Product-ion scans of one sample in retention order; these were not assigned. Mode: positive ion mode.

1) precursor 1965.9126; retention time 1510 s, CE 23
{"mz": [202.078, 203.725, 207.472, 267.483, 671.744, 1166.240, 1411.298],
 "RelativeIntensity": [100, 20, 22, 21, 25, 21, 24]}

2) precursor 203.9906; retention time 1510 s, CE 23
{"mz": [54.943, 82.975, 97.032, 202.078, 203.991],
 "RelativeIntensity": [13, 12, 13, 39, 100]}

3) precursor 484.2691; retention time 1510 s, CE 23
{"mz": [55.655, 56.667, 62.469, 72.204, 74.870, 78.128, 89.795, 135.571, 150.537, 154.386, 202.078, 415.514, 484.276],
 "RelativeIntensity": [19, 18, 18, 19, 21, 19, 18, 19, 18, 17, 100, 20, 53]}

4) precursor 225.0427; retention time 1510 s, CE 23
{"mz": [54.027, 69.074, 111.110, 116.126, 125.891, 143.860, 147.903, 200.024, 202.078, 203.086, 225.043],
 "RelativeIntensity": [17, 19, 21, 17, 18, 18, 18, 18, 100, 20, 80]}

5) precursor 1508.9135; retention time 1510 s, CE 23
{"mz": [202.078, 245.000, 286.428, 681.715, 756.116, 912.341, 912.946],
 "RelativeIntensity": [100, 31, 33, 28, 31, 32, 37]}

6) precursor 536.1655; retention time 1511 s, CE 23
{"mz": [167.173, 202.078, 203.082, 281.051, 299.061, 375.230, 410.674, 415.037, 466.180, 503.108, 532.593],
 "RelativeIntensity": [16, 89, 22, 31, 100, 17, 16, 43, 17, 41, 15]}

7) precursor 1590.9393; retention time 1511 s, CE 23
{"mz": [175.709, 184.544, 196.690, 202.078, 203.083, 245.250, 246.083, 650.391, 1014.157, 1300.367],
 "RelativeIntensity": [17, 17, 19, 100, 20, 20, 21, 24, 26, 21]}

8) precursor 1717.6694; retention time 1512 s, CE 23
{"mz": [158.810, 169.625, 184.210, 202.078, 203.086, 226.741, 283.269, 360.871, 401.124, 403.008, 408.582, 540.320, 795.825, 798.548, 838.877, 850.680, 953.069],
 "RelativeIntensity": [20, 20, 19, 100, 24, 19, 20, 20, 22, 19, 20, 18, 22, 23, 21, 23, 21]}

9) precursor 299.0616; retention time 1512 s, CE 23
{"mz": [58.021, 75.945, 110.897, 139.029, 166.894, 178.084, 202.078, 265.091, 299.062],
 "RelativeIntensity": [13, 13, 14, 15, 12, 14, 100, 14, 33]}

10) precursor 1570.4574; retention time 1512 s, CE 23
{"mz": [155.669, 162.051, 163.437, 173.254, 202.078, 203.085, 212.033, 224.344, 225.840, 232.945, 238.002, 310.858, 455.774, 677.502, 769.696, 798.768, 832.317, 894.517, 1046.252, 1089.007, 1165.459],
 "RelativeIntensity": [25, 23, 23, 26, 100, 34, 25, 24, 24, 25, 26, 24, 24, 24, 28, 24, 28, 26, 24, 25, 28]}

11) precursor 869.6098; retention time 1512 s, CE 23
{"mz": [107.967, 148.050, 202.078, 203.083, 318.819, 325.388, 401.140, 430.243, 623.120, 708.541, 717.344, 751.893],
 "RelativeIntensity": [29, 22, 100, 29, 23, 23, 24, 23, 25, 41, 27, 27]}

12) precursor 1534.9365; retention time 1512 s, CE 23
{"mz": [170.120, 197.779, 202.078, 235.913, 249.076, 372.672, 1494.151],
 "RelativeIntensity": [20, 17, 100, 19, 20, 20, 25]}

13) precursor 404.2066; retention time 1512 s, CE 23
{"mz": [55.924, 59.063, 60.001, 145.854, 202.078, 207.163, 253.732, 263.183, 326.077],
 "RelativeIntensity": [23, 17, 19, 21, 100, 22, 23, 21, 21]}

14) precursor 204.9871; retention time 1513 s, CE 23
{"mz": [66.948, 88.978, 117.131, 176.907, 202.077, 204.987],
 "RelativeIntensity": [9, 17, 8, 10, 49, 100]}

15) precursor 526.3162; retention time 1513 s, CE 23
{"mz": [59.193, 98.839, 126.423, 158.869, 202.078, 523.667],
 "RelativeIntensity": [21, 19, 19, 20, 100, 19]}

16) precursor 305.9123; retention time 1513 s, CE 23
{"mz": [50.954, 85.910, 88.921, 202.077, 211.206, 219.934, 252.255],
 "RelativeIntensity": [23, 21, 22, 100, 21, 24, 21]}

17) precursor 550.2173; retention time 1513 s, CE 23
{"mz": [202.078, 374.399, 386.837, 486.879, 532.566, 537.811, 541.568],
 "RelativeIntensity": [100, 27, 29, 26, 25, 26, 24]}

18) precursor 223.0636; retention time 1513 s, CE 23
{"mz": [155.075, 187.148, 202.077, 223.063],
 "RelativeIntensity": [8, 8, 40, 100]}

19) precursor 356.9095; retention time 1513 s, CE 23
{"mz": [68.010, 82.874, 86.868, 195.957, 202.077, 287.007, 351.720],
 "RelativeIntensity": [22, 24, 23, 26, 100, 37, 22]}

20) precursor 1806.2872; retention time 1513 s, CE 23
{"mz": [202.078, 216.938, 247.227, 252.353, 266.879, 276.257, 393.955, 817.727, 943.870, 1115.188],
 "RelativeIntensity": [100, 24, 24, 32, 26, 27, 24, 35, 33, 32]}

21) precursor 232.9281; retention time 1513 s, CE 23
{"mz": [53.071, 57.911, 63.034, 88.075, 181.962, 202.077, 214.919, 232.926],
 "RelativeIntensity": [21, 19, 18, 27, 24, 100, 18, 21]}

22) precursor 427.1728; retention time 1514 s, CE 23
{"mz": [120.957, 180.081, 202.078, 427.173],
 "RelativeIntensity": [19, 15, 89, 100]}

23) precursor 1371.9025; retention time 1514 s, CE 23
{"mz": [461.675, 570.755, 671.185, 718.105, 750.896, 864.652, 1341.142],
 "RelativeIntensity": [90, 79, 78, 94, 100, 90, 84]}

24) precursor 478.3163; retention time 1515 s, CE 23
{"mz": [187.823, 202.078, 203.084, 471.307],
 "RelativeIntensity": [26, 100, 23, 27]}

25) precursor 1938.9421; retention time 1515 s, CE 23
{"mz": [181.293, 187.070, 202.078, 205.006, 205.596, 215.403, 304.831, 373.802, 380.660, 495.904, 516.562, 684.910],
 "RelativeIntensity": [14, 15, 100, 14, 14, 15, 15, 15, 15, 16, 16, 17]}

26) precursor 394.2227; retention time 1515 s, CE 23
{"mz": [51.939, 56.946, 149.835, 149.844, 202.078, 203.082, 284.767],
 "RelativeIntensity": [22, 20, 23, 21, 100, 28, 21]}

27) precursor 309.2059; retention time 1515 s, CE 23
{"mz": [54.034, 82.019, 188.936, 202.077, 205.024, 260.229],
 "RelativeIntensity": [18, 17, 18, 100, 20, 20]}

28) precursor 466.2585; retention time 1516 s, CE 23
{"mz": [59.925, 73.881, 89.068, 148.000, 149.919, 174.015, 174.954, 190.911, 202.078, 249.872, 392.896],
 "RelativeIntensity": [20, 20, 19, 18, 17, 17, 17, 18, 100, 17, 18]}

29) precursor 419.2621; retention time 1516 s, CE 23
{"mz": [50.917, 85.978, 93.113, 116.913, 120.938, 144.079, 202.078, 203.086, 413.320],
 "RelativeIntensity": [22, 24, 25, 23, 21, 22, 100, 27, 23]}

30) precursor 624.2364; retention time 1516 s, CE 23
{"mz": [157.980, 202.078, 221.085, 237.215, 295.104, 484.846],
 "RelativeIntensity": [17, 100, 33, 20, 29, 19]}

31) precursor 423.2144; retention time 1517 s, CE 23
{"mz": [53.011, 115.964, 202.078, 222.810, 239.107, 269.059, 294.787, 397.305, 423.214],
 "RelativeIntensity": [6, 7, 33, 6, 9, 7, 7, 7, 100]}

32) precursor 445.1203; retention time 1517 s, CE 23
{"mz": [57.925, 84.930, 128.012, 131.006, 147.933, 202.077, 205.161, 235.180, 359.029],
 "RelativeIntensity": [17, 20, 17, 17, 21, 100, 18, 17, 52]}

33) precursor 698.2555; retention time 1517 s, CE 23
{"mz": [80.948, 111.102, 115.147, 202.078, 203.083, 221.085, 239.095, 243.832, 295.103, 299.063, 360.408, 369.121],
 "RelativeIntensity": [31, 23, 23, 100, 29, 47, 75, 28, 70, 26, 26, 31]}

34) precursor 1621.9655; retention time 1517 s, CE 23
{"mz": [155.975, 202.077, 334.704, 509.658, 532.109, 1621.965],
 "RelativeIntensity": [16, 100, 19, 20, 19, 43]}

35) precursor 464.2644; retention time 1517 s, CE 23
{"mz": [65.924, 91.540, 138.431, 409.732],
 "RelativeIntensity": [98, 95, 100, 95]}

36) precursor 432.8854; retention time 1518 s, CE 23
{"mz": [56.951, 59.942, 67.067, 89.008, 148.926, 178.904, 202.078, 268.214, 281.924],
 "RelativeIntensity": [20, 19, 20, 19, 19, 17, 100, 18, 22]}

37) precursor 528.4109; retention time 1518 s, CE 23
{"mz": [103.887, 108.038, 202.078, 352.310, 379.426, 505.202],
 "RelativeIntensity": [18, 19, 100, 20, 20, 19]}

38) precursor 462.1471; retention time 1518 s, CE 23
{"mz": [56.998, 83.992, 202.078, 203.083, 265.723, 380.846, 391.317],
 "RelativeIntensity": [14, 15, 100, 16, 17, 15, 16]}

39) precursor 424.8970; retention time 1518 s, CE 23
{"mz": [51.961, 141.161, 149.182, 202.078, 203.083, 343.666, 343.713, 400.485],
 "RelativeIntensity": [23, 22, 21, 100, 43, 24, 23, 22]}

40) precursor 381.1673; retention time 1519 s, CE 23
{"mz": [96.873, 124.976, 202.078, 381.167],
 "RelativeIntensity": [6, 6, 29, 100]}

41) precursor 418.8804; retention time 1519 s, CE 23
{"mz": [55.346, 57.496, 77.037, 103.360, 133.577, 180.651, 202.078, 350.893],
 "RelativeIntensity": [15, 16, 18, 18, 14, 16, 100, 18]}

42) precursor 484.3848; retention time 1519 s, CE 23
{"mz": [74.888, 85.109, 105.933, 189.054, 202.078, 443.171],
 "RelativeIntensity": [20, 18, 21, 24, 100, 19]}

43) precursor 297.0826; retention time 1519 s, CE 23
{"mz": [52.565, 60.104, 60.786, 78.847, 80.643, 107.274, 119.504, 202.078],
 "RelativeIntensity": [22, 27, 26, 23, 29, 26, 25, 100]}

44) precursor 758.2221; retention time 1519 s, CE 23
{"mz": [149.045, 167.056, 170.907, 202.077, 221.085, 225.044, 239.095, 281.051, 295.103, 299.062, 313.115, 339.758, 341.018, 355.070, 359.029, 362.727, 367.953, 369.122, 386.942, 415.037, 429.088, 469.225, 475.002, 503.107, 520.229, 758.221],
 "RelativeIntensity": [10, 13, 4, 20, 14, 8, 25, 33, 11, 100, 5, 4, 7, 40, 42, 4, 4, 6, 4, 42, 66, 4, 4, 69, 4, 7]}

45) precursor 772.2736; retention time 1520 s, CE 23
{"mz": [106.926, 108.986, 110.080, 113.011, 114.976, 202.077, 221.085, 303.200, 369.123, 469.071, 547.204],
 "RelativeIntensity": [18, 16, 17, 18, 18, 100, 23, 19, 23, 18, 19]}

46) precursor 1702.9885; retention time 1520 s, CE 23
{"mz": [170.089, 186.425, 202.078, 203.085, 232.010, 283.645, 446.258, 622.476, 649.103, 1150.726, 1565.848],
 "RelativeIntensity": [28, 32, 100, 38, 32, 33, 35, 32, 33, 39, 37]}

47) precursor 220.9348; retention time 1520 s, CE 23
{"mz": [90.977, 141.999, 202.078],
 "RelativeIntensity": [85, 18, 100]}

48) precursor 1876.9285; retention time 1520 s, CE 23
{"mz": [202.078, 218.329, 281.420, 304.527, 336.516, 762.442, 895.580, 1138.068, 1161.969, 1217.914, 1237.618],
 "RelativeIntensity": [100, 22, 23, 22, 26, 28, 23, 23, 25, 25, 25]}

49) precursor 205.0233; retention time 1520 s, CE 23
{"mz": [61.927, 66.996, 84.960, 88.978, 130.857, 143.049, 143.870, 202.078, 205.023],
 "RelativeIntensity": [10, 9, 10, 21, 9, 9, 11, 45, 100]}

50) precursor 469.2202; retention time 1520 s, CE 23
{"mz": [52.989, 86.971, 202.078, 203.085, 469.221],
 "RelativeIntensity": [20, 19, 100, 34, 82]}

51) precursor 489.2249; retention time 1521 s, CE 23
{"mz": [80.036, 143.156, 202.078, 400.984, 418.998, 426.489, 430.105, 489.225],
 "RelativeIntensity": [7, 6, 37, 14, 9, 6, 7, 100]}

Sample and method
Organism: Homo sapiens
Instrument: Thermo Orbitrap Exploris 240
Study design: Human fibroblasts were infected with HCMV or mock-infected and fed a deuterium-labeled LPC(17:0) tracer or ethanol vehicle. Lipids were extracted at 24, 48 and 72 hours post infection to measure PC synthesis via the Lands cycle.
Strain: HFF-hTERT fibroblasts
Time: 24 hours post infection
Treatment: HCMV infection (TB40/E-GFP)
Material: cultured fibroblast cells
Title: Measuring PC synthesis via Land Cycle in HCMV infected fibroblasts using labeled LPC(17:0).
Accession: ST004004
